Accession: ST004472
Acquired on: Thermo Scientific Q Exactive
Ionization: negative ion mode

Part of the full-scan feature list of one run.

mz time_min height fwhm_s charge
868.605 3.39 1.8e5 11 -
888.574 3.39 1.7e5 11 -
178.051 3.39 1.2e5 7 -
166.018 3.39 1.1e5 8 -
864.530 3.39 1.1e5 9 -
838.559 3.40 1.3e5 9 1
231.077 3.40 1.1e5 5 -
158.082 3.41 1.1e5 9 -
816.574 3.42 3.7e5 9 1
619.288 3.42 2.0e5 6 -
172.098 3.42 1.9e5 8 -
844.560 3.42 1.2e5 11 -
792.531 3.42 2.1e5 9 -
524.277 3.42 1.7e5 5 1
480.309 3.42 1.3e5 6 -
422.162 3.43 1.3e5 9 -
500.277 3.44 2.5e5 6 1
464.300 3.44 1.2e5 6 -
120.016 3.44 1.1e5 42 -
558.332 3.45 1.6e5 7 1
452.277 3.45 1.4e5 6 1
277.122 3.45 1.1e5 6 -
241.073 3.45 6.2e5 6 1
215.014 3.45 1.1e5 9 -
177.040 3.45 1.1e5 11 -
405.909 3.46 4.3e5 4 1
602.345 3.46 3.9e5 6 1
582.377 3.46 2.9e5 7 -
530.301 3.46 2.1e5 6 -
578.301 3.46 2.0e5 6 1
578.345 3.46 1.5e5 7 1
405.915 3.47 1.7e5 2 -
442.143 3.47 1.4e5 10 1
488.169 3.47 1.4e5 6 1
169.017 3.47 1.3e5 25 -
407.430 3.47 1.3e5 6 -
554.345 3.47 4.2e5 6 1
108.996 3.47 3.0e5 12 -
99.006 3.47 1.4e5 18 -
405.901 3.48 4.4e5 5 1
366.161 3.48 4.1e5 15 1
154.947 3.48 1.2e5 15 -
313.100 3.48 1.1e5 11 -
409.177 3.49 1.8e5 9 -
406.425 3.50 4.1e5 5 -
210.931 3.50 2.8e5 14 -
95.980 3.50 1.2e5 20 -
208.934 3.50 7.9e5 12 -
378.132 3.50 3.5e5 8 -
76.970 3.51 3.1e5 38 -
312.908 3.51 2.0e5 15 1
172.957 3.52 1.9e5 17 -
119.947 3.52 2.3e5 15 -
112.985 3.53 1.2e5 81 -
121.040 3.54 1.5e5 19 -
179.038 3.58 6.7e5 5 -
406.437 3.59 1.1e5 5 -
330.918 3.61 2.4e5 25 -
405.899 3.61 1.6e5 3 1
128.999 3.64 1.8e5 50 -
179.038 3.66 6.2e5 1 -
136.877 3.66 2.6e5 31 -
130.996 3.70 1.3e5 48 -
179.038 3.71 5.1e5 1 -
138.875 3.71 3.0e5 30 -
365.246 3.74 1.3e5 7 1
184.822 3.75 1.5e5 24 -
405.910 3.75 1.2e5 14 -
157.998 3.75 1.1e5 3 -
292.622 3.76 1.1e5 18 -
279.614 3.77 4.3e5 25 2
119.976 3.77 1.7e5 49 -
158.126 3.77 1.1e5 6 -
180.827 3.79 1.7e5 23 -
135.971 3.81 2.8e5 73 -
158.126 3.83 1.1e5 3 -
158.123 3.86 1.2e5 12 -
182.824 3.88 3.2e5 24 -
186.103 3.91 5.6e5 146 -
130.066 3.92 2.6e5 36 -
256.236 3.94 7.0e5 20 1
157.999 3.98 1.2e5 6 -
157.996 3.98 1.4e5 15 -
158.126 3.98 1.2e5 12 -
280.622 3.99 1.3e5 20 -
268.930 3.99 1.2e5 20 -
227.201 4.03 3.0e5 13 -
447.134 4.03 2.5e5 9 1
135.045 4.04 4.1e5 45 -
208.986 4.04 1.9e5 26 -
270.928 4.04 1.3e5 18 -
83.025 4.09 3.9e5 43 -
221.104 4.09 1.2e5 49 -
329.152 4.10 6.7e5 13 1
253.123 4.10 2.0e5 10 1
236.105 4.10 2.2e5 12 -
221.154 4.10 1.5e5 13 -
199.170 4.13 3.6e5 16 1
531.299 4.13 1.1e5 17 -
161.009 4.14 5.3e5 26 -
